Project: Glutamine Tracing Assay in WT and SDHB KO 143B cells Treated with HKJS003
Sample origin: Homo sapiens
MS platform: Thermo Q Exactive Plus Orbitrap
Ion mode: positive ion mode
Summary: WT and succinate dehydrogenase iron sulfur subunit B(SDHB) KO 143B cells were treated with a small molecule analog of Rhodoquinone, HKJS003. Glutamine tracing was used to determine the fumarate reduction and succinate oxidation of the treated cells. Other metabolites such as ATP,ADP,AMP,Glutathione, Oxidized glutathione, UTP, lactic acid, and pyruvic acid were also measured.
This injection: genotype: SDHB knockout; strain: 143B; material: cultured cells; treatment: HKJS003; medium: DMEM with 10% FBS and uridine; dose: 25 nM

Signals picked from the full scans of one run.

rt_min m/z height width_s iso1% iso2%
0.85 380.223 2.1e4 12 - -
0.85 494.566 1.9e4 26 - -
0.88 205.086 2.4e4 22 - -
0.90 138.103 2.5e4 12 - -
0.90 192.122 2.2e4 45 - -
0.90 168.102 1.8e4 19 - -
0.93 130.169 4.9e4 54 - -
0.93 214.253 3.0e4 38 - -
0.93 204.088 2.3e4 39 - -
0.93 120.066 2.2e4 61 - -
0.93 192.175 2.0e4 7 - -
0.93 187.144 2.0e4 12 - -
0.95 130.207 2.9e4 75 - -
0.95 586.466 2.6e4 23 - -
0.95 87.056 2.4e4 86 - -
0.95 207.070 2.2e4 32 - -
0.95 137.059 1.9e4 23 - -
0.95 422.258 1.8e4 16 - -
0.98 104.071 3.0e5 13 - -
0.98 510.358 2.5e4 25 - -
1.00 130.145 4.0e4 29 - -
1.00 150.113 2.5e4 37 - -
1.00 190.122 1.9e4 10 - -
1.02 130.154 1.9e5 28 - -
1.02 130.163 1.4e5 34 - -
1.02 131.156 9.1e4 69 - -
1.02 130.173 4.3e4 23 - -
1.02 163.076 2.4e4 15 - -
1.02 228.123 1.9e4 32 - -
1.05 130.168 5.5e4 32 - -
1.05 178.131 2.3e4 10 - -
1.05 187.108 2.1e4 20 - -
1.05 107.071 2.1e4 22 - -
1.05 387.137 2.1e4 15 - -
1.05 203.184 2.0e4 6 - -
1.05 135.081 2.0e4 26 - -
1.07 123.056 2.5e5 23 - -
1.07 130.164 1.8e5 48 - -
1.07 105.045 9.1e4 19 - -
1.07 118.091 4.9e4 47 - -
